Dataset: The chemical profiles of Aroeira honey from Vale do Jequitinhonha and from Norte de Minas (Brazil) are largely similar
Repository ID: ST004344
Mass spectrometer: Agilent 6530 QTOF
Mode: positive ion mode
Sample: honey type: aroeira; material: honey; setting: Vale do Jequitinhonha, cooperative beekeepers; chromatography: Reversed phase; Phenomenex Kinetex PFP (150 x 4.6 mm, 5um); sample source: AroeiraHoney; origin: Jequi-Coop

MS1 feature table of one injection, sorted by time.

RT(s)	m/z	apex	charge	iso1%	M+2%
71	125.927	3.5e3	-	-	-
71	105.935	1.4e3	-	-	-
71	441.801	1.2e3	-	-	-
71	122.096	4.3e3	-	-	-
71	329.173	1.6e3	-	-	-
71	113.061	1.4e3	-	-	-
71	105.070	1.3e3	-	-	-
71	165.902	1.1e3	-	-	-
72	273.185	2.3e3	-	-	-
72	109.101	1.7e3	-	-	-
72	105.035	1.5e3	-	-	-
72	213.185	1.4e3	-	-	-
72	107.086	1.2e3	-	-	-
72	309.123	1.2e3	-	-	-
72	235.170	1.2e3	-	-	-
72	133.100	1.1e3	-	-	-
72	136.060	1.0e3	-	-	-
72	271.261	9.9e2	-	-	-
72	263.237	1.2e3	-	-	-
72	123.116	1.0e3	-	-	-
72	135.117	9.9e2	-	-	-
72	221.118	9.8e2	-	-	-
73	279.160	3.4e3	-	-	-
73	101.060	1.5e3	-	-	-
73	338.342	1.0e3	-	-	-
73	287.236	9.8e2	-	-	-
73	133.065	1.6e3	-	-	-
73	271.205	1.5e3	-	-	-
74	179.070	2.2e3	-	-	-
74	392.288	2.0e3	-	-	-
74	111.044	2.4e3	-	-	-
74	419.315	2.1e3	1	33	-
74	295.262	1.0e3	-	-	-
75	371.316	2.2e3	1	27	-
75	127.039	2.0e3	-	-	-
76	250.086	2.1e3	-	-	-
76	188.879	9.7e2	-	-	-
77	331.320	1.4e3	-	-	-
78	110.071	2.0e3	-	-	-
78	114.066	1.2e3	-	-	-
78	157.008	9.7e2	-	-	-
80	158.004	1.2e3	-	-	-
80	130.007	1.2e3	-	-	-
80	382.150	1.2e3	-	-	-
80	297.241	2.0e3	-	-	-
80	429.240	1.1e3	-	-	-
80	325.272	1.0e3	-	-	-
81	122.097	4.0e3	-	-	-
81	109.943	1.9e3	-	-	-
81	125.928	1.0e3	-	-	-
81	129.054	1.9e3	-	-	-
81	113.060	1.4e3	-	-	-
81	353.302	1.3e3	-	-	-
81	315.158	1.1e3	-	-	-
82	161.060	3.9e3	-	-	-
82	240.943	2.1e3	-	-	-
82	141.002	1.4e3	-	-	-
82	106.972	1.3e3	-	-	-
82	223.099	1.1e3	-	-	-
83	341.267	1.4e3	-	-	-
83	273.223	1.2e3	-	-	-
83	167.034	2.4e3	-	-	-
84	331.315	1.3e3	-	-	-
84	118.086	2.5e3	-	-	-
84	414.269	2.0e3	-	-	-
85	133.100	1.0e3	-	-	-
86	127.039	2.1e3	-	-	-
87	149.063	1.5e3	-	-	-
88	141.004	1.3e3	-	-	-
89	122.967	2.6e3	-	-	-
89	109.943	2.1e3	-	-	-
89	135.118	1.1e3	-	-	-
89	122.096	2.9e3	-	-	-
89	104.008	1.7e3	-	-	-
89	125.928	1.4e3	-	-	-
89	255.268	9.8e2	-	-	-
90	302.145	4.3e3	1	15	-
90	315.157	1.7e3	-	-	-
90	107.086	1.4e3	-	-	-
90	297.242	1.7e3	-	-	-
90	271.262	1.0e3	-	-	-
91	273.218	1.2e3	-	-	-
91	135.080	1.3e3	-	-	-
91	116.931	1.2e3	-	-	-
91	110.975	1.1e3	-	-	-
91	329.170	1.0e3	1	35	-
91	422.325	9.7e2	-	-	-
92	203.053	2.8e3	-	-	-
92	134.941	1.0e3	-	-	-
93	137.966	1.0e3	-	-	-
94	329.175	1.0e3	-	-	-
94	234.149	1.6e3	-	-	-
94	144.100	1.0e3	-	-	-
95	109.029	2.1e3	-	-	-
95	114.066	1.1e3	-	-	-
95	198.931	9.8e2	-	-	-
96	116.929	1.1e3	-	-	-
97	113.060	1.1e3	-	-	-
97	122.096	2.9e3	-	-	-
97	125.928	1.1e3	-	-	-
